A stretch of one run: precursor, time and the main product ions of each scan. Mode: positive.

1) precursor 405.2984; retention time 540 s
405.3004 1.000
105.0672 0.992
403.4036 0.736
303.2783 0.698
182.2037 0.636
184.0787 0.612
93.0655 0.550
265.2762 0.542
264.2799 0.512
359.2974 0.504

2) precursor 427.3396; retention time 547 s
427.3407 1.000
324.3259 0.449
326.3056 0.302
325.3268 0.209
97.0983 0.159
101.0775 0.159
275.1967 0.154
135.1162 0.152
140.0898 0.145
384.2609 0.145

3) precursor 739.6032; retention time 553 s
381.2959 1.000
184.0722 0.792
260.1612 0.597
382.2971 0.458
603.5340 0.364
104.1036 0.268
599.5005 0.252
185.0765 0.240
337.2784 0.231
377.3059 0.224

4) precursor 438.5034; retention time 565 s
438.5052 1.000
326.3132 0.103
152.1817 0.099
109.0982 0.089
108.0777 0.088
135.1138 0.088
154.1301 0.088
151.1462 0.085
222.1493 0.085
163.1451 0.084

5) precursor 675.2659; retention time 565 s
675.2648 1.000
407.1421 0.353
264.2720 0.321
283.9377 0.227
656.3049 0.202
673.3425 0.191
347.8008 0.173
225.1369 0.160
408.1445 0.160
124.0890 0.153

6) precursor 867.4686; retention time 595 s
247.1658 1.000
124.0853 0.453
248.1668 0.167
184.0716 0.137
125.0891 0.078
606.5308 0.056
246.1498 0.051
245.1373 0.050
250.1360 0.048
185.0806 0.044

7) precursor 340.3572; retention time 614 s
340.3580 1.000
284.2963 0.112
201.1545 0.085
296.2908 0.081
172.0849 0.080
191.1247 0.080
134.0991 0.078
159.0828 0.077
147.1165 0.075
130.1576 0.071

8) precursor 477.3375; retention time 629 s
155.0128 1.000
124.0826 0.899
475.3260 0.874
475.3734 0.824
256.2609 0.782
319.3037 0.739
246.1967 0.681
98.9800 0.613
444.4084 0.563
450.3071 0.563

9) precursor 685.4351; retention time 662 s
685.4368 1.000
124.0886 0.205
123.1170 0.157
118.0829 0.155
176.1320 0.150
155.1064 0.146
289.2140 0.146
308.2697 0.146
463.1447 0.146
497.2750 0.143

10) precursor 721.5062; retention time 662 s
184.0730 1.000
607.3885 0.210
339.2863 0.203
185.0768 0.134
663.4476 0.124
520.5085 0.118
264.2687 0.097
577.5215 0.091
166.0934 0.088
719.5025 0.084

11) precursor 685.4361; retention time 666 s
685.4352 1.000
664.4672 0.061
497.2726 0.060
496.2591 0.058
282.2718 0.052
551.3284 0.051
665.4579 0.048
608.3964 0.048
547.4684 0.046
620.4529 0.045

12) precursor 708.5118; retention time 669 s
607.3906 1.000
551.3284 0.910
663.4584 0.838
608.3949 0.629
664.4603 0.579
495.2653 0.544
552.3333 0.456
184.0732 0.423
708.5224 0.153
496.2727 0.146

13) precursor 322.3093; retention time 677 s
322.3111 1.000
110.0583 0.187
223.1699 0.160
320.1689 0.146
147.0781 0.139
320.3040 0.131
97.0475 0.124
123.0832 0.123
81.0670 0.121
143.0820 0.117

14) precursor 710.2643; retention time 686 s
667.2364 1.000
669.2343 0.491
670.2322 0.403
668.2428 0.317
607.3948 0.152
671.2437 0.098
608.3931 0.097
672.2192 0.091
664.4604 0.087
651.2139 0.086

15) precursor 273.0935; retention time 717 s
175.0610 1.000
148.0849 0.846
230.1377 0.622
147.0670 0.487
188.0694 0.421
231.1431 0.272
187.0627 0.265
230.1664 0.225
202.0876 0.199
255.1808 0.192

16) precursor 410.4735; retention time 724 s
410.4707 1.000
159.1632 0.157
107.0846 0.155
264.2737 0.155
121.0648 0.143
251.1843 0.141
81.0652 0.135
184.0708 0.135
242.2836 0.131
288.2111 0.130

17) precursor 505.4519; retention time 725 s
124.0975 1.000
111.0826 0.974
109.0969 0.961
489.4684 0.961
81.0652 0.947
503.4342 0.921
91.0545 0.908
459.3477 0.882
446.3091 0.869
279.0852 0.856

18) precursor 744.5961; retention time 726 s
605.5471 1.000
546.5198 0.518
184.0736 0.415
606.5448 0.405
565.5418 0.357
264.2686 0.342
564.5424 0.334
282.2763 0.246
726.5795 0.201
247.2489 0.196

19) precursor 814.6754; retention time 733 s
184.0723 1.000
264.2666 0.853
616.6022 0.532
634.6152 0.379
797.6660 0.323
796.6619 0.276
617.6055 0.206
370.3639 0.185
675.6294 0.183
810.6037 0.171

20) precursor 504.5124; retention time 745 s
504.5187 1.000
447.2990 0.660
159.0831 0.389
256.2993 0.389
502.4748 0.365
125.0962 0.355
212.0948 0.340
197.1043 0.330
215.1921 0.315
124.0847 0.310

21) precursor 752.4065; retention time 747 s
709.3817 1.000
711.3823 0.592
710.3807 0.562
712.3880 0.268
705.2466 0.123
265.2545 0.106
588.5513 0.106
686.5945 0.106
164.0093 0.105
579.7115 0.105

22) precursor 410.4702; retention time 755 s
410.4745 1.000
186.2271 0.197
115.0764 0.195
205.1946 0.168
317.3041 0.160
158.1937 0.144
219.0842 0.144
249.2216 0.144
360.3148 0.144
130.0848 0.142

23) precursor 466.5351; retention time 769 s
466.5361 1.000
242.2831 0.071
450.5162 0.055
464.3080 0.047
254.2811 0.045
240.2570 0.044
124.0886 0.036
283.2682 0.034
169.1017 0.034
321.2116 0.034

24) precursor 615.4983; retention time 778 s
615.4971 1.000
338.2767 0.180
480.5150 0.144
481.5191 0.144
353.3391 0.142
211.1115 0.135
313.2683 0.133
613.4515 0.133
91.0507 0.131
573.4289 0.131

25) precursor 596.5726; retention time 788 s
264.2691 1.000
265.2692 0.206
558.5627 0.171
264.2977 0.166
252.2651 0.145
259.1279 0.142
312.3207 0.142
594.5311 0.137
101.0666 0.130
109.1029 0.125

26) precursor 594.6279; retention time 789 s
264.2684 1.000
101.0694 0.218
592.9236 0.197
219.1374 0.190
337.2743 0.183
265.2712 0.181
109.0968 0.160
592.1591 0.157
141.0819 0.150
282.2818 0.150

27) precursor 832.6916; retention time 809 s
184.0724 1.000
185.0764 0.165
691.0705 0.154
123.9136 0.133
528.1411 0.131
617.6138 0.131
570.3923 0.124
609.1511 0.122
329.2194 0.120
186.0867 0.119

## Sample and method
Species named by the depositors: Pseudomonas aeruginosa group
Acquired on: maXis
Health: cystic fibrosis
Material: sputum culture in artificial CF medium
Setting: pH 7
Study: WinCF pH Experiments
